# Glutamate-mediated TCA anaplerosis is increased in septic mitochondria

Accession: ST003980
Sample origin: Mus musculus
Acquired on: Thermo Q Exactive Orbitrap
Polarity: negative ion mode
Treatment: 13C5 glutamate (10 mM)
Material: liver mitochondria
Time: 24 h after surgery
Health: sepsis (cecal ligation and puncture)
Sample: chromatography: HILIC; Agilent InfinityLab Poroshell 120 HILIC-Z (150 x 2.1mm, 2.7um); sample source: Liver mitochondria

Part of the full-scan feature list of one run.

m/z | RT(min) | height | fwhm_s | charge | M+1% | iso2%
116.929 | 0.77 | 1.8e6 | 4 | - | - | -
105.020 | 0.77 | 1.5e6 | 2 | - | - | -
88.004 | 0.77 | 1.2e6 | 2 | - | - | -
96.960 | 0.77 | 6.6e5 | 2 | - | - | -
103.004 | 0.77 | 6.2e5 | 3 | - | - | -
102.020 | 0.77 | 5.5e5 | 2 | - | - | -
113.000 | 0.77 | 3.9e5 | 2 | - | - | -
165.041 | 0.77 | 2.9e5 | 4 | - | - | -
130.015 | 0.77 | 2.9e5 | 2 | - | - | -
100.004 | 0.77 | 2.5e5 | 2 | - | - | -
144.031 | 0.77 | 2.3e5 | 2 | - | - | -
115.921 | 0.78 | 6.7e5 | 4 | - | - | -
179.015 | 0.79 | 3.2e6 | 7 | 1 | 4 | -
221.025 | 0.79 | 2.6e6 | 8 | 1 | 7 | 36
139.000 | 0.79 | 8.8e5 | 5 | - | - | -
151.063 | 0.79 | 6.7e5 | 4 | - | - | -
166.995 | 0.79 | 5.8e5 | 7 | - | - | -
134.048 | 0.81 | 6.7e5 | 32 | 1 | 6 | -
112.052 | 0.81 | 2.6e5 | 17 | - | - | -
197.809 | 0.82 | 4.4e5 | 4 | - | - | -
161.046 | 0.82 | 3.8e5 | 9 | - | - | -
195.811 | 0.83 | 3.4e5 | 4 | - | - | -
105.038 | 0.84 | 5.4e5 | 29 | - | - | -
160.842 | 0.84 | 3.0e5 | 4 | - | - | -
162.839 | 0.84 | 2.8e5 | 4 | - | - | -
207.010 | 0.87 | 5.9e5 | 7 | 1 | 5 | -
164.999 | 0.87 | 4.8e5 | 7 | - | - | -
256.992 | 0.87 | 3.1e5 | 7 | - | - | -
192.994 | 0.87 | 2.7e5 | 7 | - | - | -
187.010 | 0.88 | 2.2e6 | 4 | 1 | 5 | 15
159.015 | 0.88 | 4.3e5 | 5 | 1 | 11 | 17
176.982 | 0.88 | 3.2e5 | 4 | - | - | -
188.011 | 0.88 | 2.4e5 | 4 | - | - | -
329.022 | 0.88 | 2.4e5 | 3 | - | - | -
236.993 | 0.88 | 2.3e5 | 4 | - | - | -
343.038 | 0.89 | 4.3e5 | 4 | 1 | 23 | 32
162.036 | 0.91 | 6.9e5 | 26 | - | - | -
164.031 | 0.91 | 4.1e5 | 22 | - | - | -
233.000 | 0.91 | 3.6e5 | 20 | - | - | -
204.046 | 0.91 | 2.5e5 | 27 | - | - | -
156.044 | 0.91 | 2.5e5 | 12 | - | - | -
313.163 | 0.92 | 2.4e5 | 9 | - | - | -
265.099 | 0.93 | 6.1e5 | 12 | 1 | 11 | -
317.184 | 0.93 | 4.2e5 | 8 | 1 | 13 | -
418.232 | 0.93 | 2.2e5 | 8 | 1 | 23 | -
625.187 | 0.94 | 8.2e5 | 10 | 1 | 23 | -
287.173 | 0.94 | 7.6e5 | 8 | 1 | 14 | -
266.173 | 0.94 | 5.7e5 | 9 | - | - | -
358.210 | 0.94 | 3.0e5 | 11 | 1 | 14 | -
388.221 | 0.94 | 2.3e5 | 8 | 1 | 20 | -
255.108 | 0.95 | 9.1e5 | 8 | 1 | 9 | -
266.140 | 0.95 | 4.5e5 | 8 | - | - | -
142.021 | 0.95 | 3.4e5 | 10 | - | - | -
344.195 | 0.96 | 2.6e5 | 9 | 1 | 15 | -
227.102 | 0.97 | 2.1e6 | 8 | 1 | 8 | -
345.215 | 0.97 | 5.6e5 | 11 | 1 | 16 | -
323.147 | 0.97 | 4.6e5 | 10 | - | - | -
359.231 | 0.97 | 4.0e5 | 10 | - | - | -
416.253 | 0.97 | 3.5e5 | 10 | 1 | 22 | -
303.168 | 0.97 | 3.4e5 | 9 | 1 | 12 | -
331.200 | 0.97 | 3.2e5 | 11 | - | - | -
365.033 | 0.97 | 2.5e5 | 7 | - | - | -
214.182 | 0.97 | 2.4e5 | 41 | - | - | -
315.117 | 0.97 | 2.3e5 | 10 | - | - | -
173.105 | 0.98 | 4.0e6 | 10 | 1 | 7 | -
131.083 | 0.98 | 2.5e6 | 10 | - | - | -
184.137 | 0.98 | 2.4e6 | 10 | 1 | 6 | -
166.072 | 0.98 | 1.4e6 | 13 | 1 | 5 | -
202.120 | 0.98 | 1.3e6 | 10 | 1 | 10 | -
146.102 | 0.98 | 1.0e6 | 9 | - | - | -
140.121 | 0.98 | 1.0e6 | 10 | 1 | 6 | -
283.029 | 0.98 | 8.8e5 | 10 | 1 | 9 | -
273.158 | 0.98 | 8.4e5 | 10 | 1 | 12 | 10
127.002 | 0.98 | 8.0e5 | 9 | - | - | -
287.111 | 0.98 | 5.9e5 | 9 | 1 | 9 | 16
298.139 | 0.98 | 4.8e5 | 8 | 1 | 13 | -
120.067 | 0.98 | 3.5e5 | 11 | - | - | -
213.086 | 0.98 | 3.4e5 | 8 | - | - | -
243.076 | 0.98 | 2.6e5 | 8 | - | - | -
314.134 | 0.98 | 2.5e5 | 8 | - | - | -
535.648 | 0.98 | 2.5e5 | 10 | 2 | 48 | -
391.203 | 0.98 | 2.4e5 | 11 | - | - | -
246.147 | 0.99 | 1.6e6 | 11 | 1 | 10 | -
156.991 | 0.99 | 9.9e5 | 11 | - | - | -
230.127 | 0.99 | 3.9e5 | 11 | - | - | -
183.131 | 0.99 | 3.0e5 | 10 | - | - | -
326.171 | 0.99 | 4.1e5 | 9 | 1 | 14 | -
372.226 | 0.99 | 2.9e5 | 9 | 1 | 20 | -
244.142 | 1.00 | 1.4e6 | 11 | - | - | -
301.164 | 1.00 | 4.7e5 | 11 | 1 | 15 | -
340.186 | 1.00 | 2.3e5 | 13 | - | - | -
232.131 | 1.01 | 2.1e6 | 11 | 1 | 10 | -
260.137 | 1.01 | 1.3e6 | 11 | - | - | -
274.153 | 1.01 | 8.1e5 | 11 | - | - | -
259.142 | 1.01 | 6.0e5 | 11 | 1 | 11 | -
242.152 | 1.01 | 4.2e5 | 10 | 1 | 14 | -
329.220 | 1.01 | 3.2e5 | 15 | - | - | -
315.205 | 1.03 | 3.2e5 | 13 | - | - | -
269.126 | 1.03 | 2.5e5 | 8 | - | - | -
333.143 | 1.04 | 3.0e5 | 11 | 1 | 18 | -
